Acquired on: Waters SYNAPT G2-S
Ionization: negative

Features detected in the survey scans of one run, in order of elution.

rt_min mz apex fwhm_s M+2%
10.91 756.815 1.1e3 84 -
10.91 542.824 5.9e2 41 -
10.91 318.951 3.0e2 76 -
10.91 491.352 2.5e2 36 -
10.91 831.734 2.3e2 32 -
10.91 494.821 1.9e2 33 -
10.91 312.954 1.8e2 51 -
10.91 386.937 1.8e2 69 -
10.91 164.034 1.5e2 36 -
10.97 237.944 3.8e2 189 -
10.97 254.905 3.6e2 109 -
10.97 816.773 2.8e2 89 -
10.97 791.763 2.8e2 33 -
10.97 558.794 2.5e2 40 -
10.97 818.778 1.8e2 51 -
11.03 832.735 4.3e2 28 -
11.03 553.862 3.3e2 23 -
11.03 705.806 2.9e2 36 -
11.03 532.787 2.7e2 53 -
11.03 748.792 2.4e2 48 -
11.03 784.753 2.0e2 33 -
11.03 308.960 1.9e2 25 -
11.03 521.911 1.9e2 35 -
11.03 732.817 1.6e2 36 -
11.11 726.722 2.6e2 40 -
11.11 256.904 2.0e2 56 -
11.11 768.751 2.0e2 32 -
11.11 129.929 1.9e2 64 -
11.16 364.868 4.7e2 28 -
11.16 104.954 4.5e2 33 -
11.16 408.853 2.8e2 23 -
11.16 326.187 2.7e2 81 -
11.16 808.735 2.7e2 51 -
11.16 224.998 2.6e2 51 -
11.16 265.950 2.2e2 56 -
11.16 448.817 1.9e2 33 -
11.16 630.789 1.6e2 48 -
11.24 308.915 4.9e2 128 -
11.24 407.185 4.6e2 44 -
11.24 292.985 4.2e2 129 -
11.24 340.865 2.5e2 36 -
11.24 596.836 2.1e2 56 -
11.24 737.760 1.3e2 44 -
11.30 542.829 5.1e2 32 -
11.30 806.734 4.1e2 48 -
11.30 796.704 3.0e2 88 -
11.30 721.786 2.6e2 25 -
11.30 136.040 2.1e2 21 -
11.30 376.903 2.0e2 33 -
11.38 453.924 4.4e2 60 -
11.38 805.741 2.3e2 25 -
11.38 158.082 1.7e2 33 -
11.44 244.975 3.8e2 105 -
11.44 810.684 3.6e2 81 -
11.44 101.941 2.2e2 20 -
11.44 132.867 2.2e2 71 -
11.50 570.829 4.5e2 76 -
11.50 757.821 3.4e2 51 -
11.50 826.795 2.7e2 73 -
11.50 600.782 2.3e2 88 -
11.50 822.760 2.0e2 41 -
11.50 342.875 1.9e2 40 -
11.58 764.758 5.1e2 96 -
11.58 822.711 3.9e2 73 -
11.58 774.775 2.7e2 36 -
11.58 596.843 2.4e2 33 -
11.58 831.756 2.2e2 32 -
11.58 700.715 1.6e2 48 -
11.63 381.230 1.1e3 32 -
11.63 502.837 4.6e2 97 -
11.63 790.767 4.5e2 40 -
11.63 334.919 4.3e2 76 -
11.63 574.773 3.4e2 108 -
11.63 606.867 3.1e2 176 -
11.63 670.765 2.5e2 23 -
11.63 417.881 2.4e2 36 -
11.63 836.771 2.3e2 28 -
11.63 668.752 1.6e2 36 -
11.63 805.762 1.3e2 28 -
11.71 491.357 3.8e2 81 -
11.71 151.012 2.3e2 112 -
11.71 185.006 2.0e2 51 -
11.71 278.970 1.8e2 32 -
11.77 213.015 9.4e2 125 -
11.77 706.801 5.3e2 48 -
11.77 209.079 4.6e2 109 -
11.77 764.753 4.0e2 36 -
11.77 121.029 3.6e2 152 -
11.77 292.988 3.6e2 49 -
11.77 172.957 2.4e2 88 -
11.77 576.773 2.2e2 60 -
11.77 534.793 1.5e2 44 -
11.85 584.799 1.0e3 53 -
11.85 157.011 9.0e2 113 -
11.85 612.815 4.0e2 32 -
11.85 485.871 3.1e2 51 -
11.85 410.313 2.4e2 44 -
11.85 165.042 2.0e2 60 -
11.85 282.905 1.9e2 73 -
11.85 147.067 1.8e2 32 -
11.85 835.761 1.7e2 40 -
11.85 349.898 1.3e2 36 -
11.91 469.904 4.1e2 45 -
11.91 808.830 3.6e2 64 -
11.91 796.712 3.5e2 41 -
11.91 712.754 3.0e2 23 -
11.91 360.973 2.8e2 144 -
11.91 820.725 2.6e2 25 -
11.91 265.937 2.1e2 53 -
11.96 553.860 3.9e2 76 -
11.96 621.847 3.8e2 68 -
11.96 705.810 3.3e2 32 -
11.96 644.760 3.1e2 84 -
11.96 225.956 2.7e2 134 -
11.96 596.837 2.7e2 28 -
11.96 206.898 2.2e2 40 -
12.04 600.774 4.7e2 48 -
12.04 628.782 4.3e2 23 -
12.04 668.772 3.5e2 28 -
12.04 684.740 3.1e2 121 -
12.04 680.794 2.8e2 76 -
12.04 410.857 2.4e2 53 -
12.04 376.948 2.0e2 63 -
12.04 167.033 1.7e2 16 -
12.04 770.701 1.7e2 36 -
12.10 432.852 8.1e2 60 -
12.10 349.905 2.8e2 36 -
12.10 173.083 2.2e2 88 -
12.10 114.990 2.2e2 64 -
12.10 100.926 2.1e2 76 -
12.10 849.726 1.9e2 81 -
12.10 602.784 1.8e2 32 -
12.10 296.870 1.7e2 43 -
12.18 271.063 5.0e2 124 -
12.18 182.921 2.6e2 77 -
12.18 810.754 2.5e2 60 -
12.18 386.936 2.0e2 45 -
12.18 518.817 1.8e2 48 -
12.18 340.863 1.8e2 45 -
12.18 382.010 1.3e2 45 -
12.24 389.160 9.1e2 32 -
12.24 516.815 5.2e2 92 -
12.24 138.020 4.3e2 124 -
12.24 379.153 3.6e2 60 -
12.32 364.868 5.3e2 25 -
12.32 220.954 4.8e2 97 -
12.32 128.035 3.2e2 225 -
12.32 670.758 2.8e2 43 -
12.32 848.756 2.6e2 53 -
12.37 738.746 4.8e2 101 -
12.37 179.056 3.8e2 23 -
12.37 826.800 2.4e2 20 -
12.37 824.717 2.3e2 43 -
12.37 823.712 1.5e2 23 -
12.43 128.960 7.3e2 104 -
12.43 846.712 3.0e2 33 -
12.43 353.200 3.0e2 121 -
12.43 822.756 2.6e2 43 -
12.43 848.768 2.6e2 48 -
12.43 841.727 2.1e2 20 -
12.51 292.985 4.9e2 85 -
12.51 836.689 4.1e2 41 -
12.51 622.848 4.1e2 35 -
12.51 773.797 4.0e2 80 -
12.51 102.932 2.8e2 64 -
12.51 154.997 1.9e2 48 -
12.51 818.769 1.8e2 32 -
12.51 244.966 1.5e2 40 -
12.57 333.924 4.8e2 64 -
12.57 135.895 4.6e2 85 -
12.57 257.049 3.0e2 33 -
12.57 844.776 2.1e2 36 -
12.65 491.360 5.3e2 73 -
12.65 838.689 4.3e2 80 -
12.65 490.813 4.1e2 84 -
12.65 560.798 3.5e2 189 -
12.65 165.979 3.2e2 125 -
12.65 830.770 2.3e2 81 -
12.65 821.719 2.1e2 40 -
12.65 275.026 1.8e2 28 -
12.71 736.739 4.2e2 28 -
12.71 364.862 3.9e2 40 -
12.71 341.003 3.6e2 113 -
12.71 180.924 3.5e2 51 -
12.71 728.719 3.3e2 129 -
12.71 144.045 2.9e2 56 -
12.71 224.999 2.4e2 73 -
12.71 836.759 2.3e2 71 -
12.71 826.737 1.9e2 28 -
12.71 206.898 1.2e2 23 -
12.79 321.209 1.4e3 45 -
12.79 183.012 8.4e2 53 -
12.79 642.760 4.4e2 53 -
12.79 233.972 3.5e2 76 -
12.79 796.705 3.2e2 45 -
12.79 213.038 3.1e2 40 -
12.79 434.853 2.9e2 73 -
12.79 492.811 2.4e2 56 -
12.79 340.862 2.1e2 32 -
12.84 279.163 1.4e3 28 -
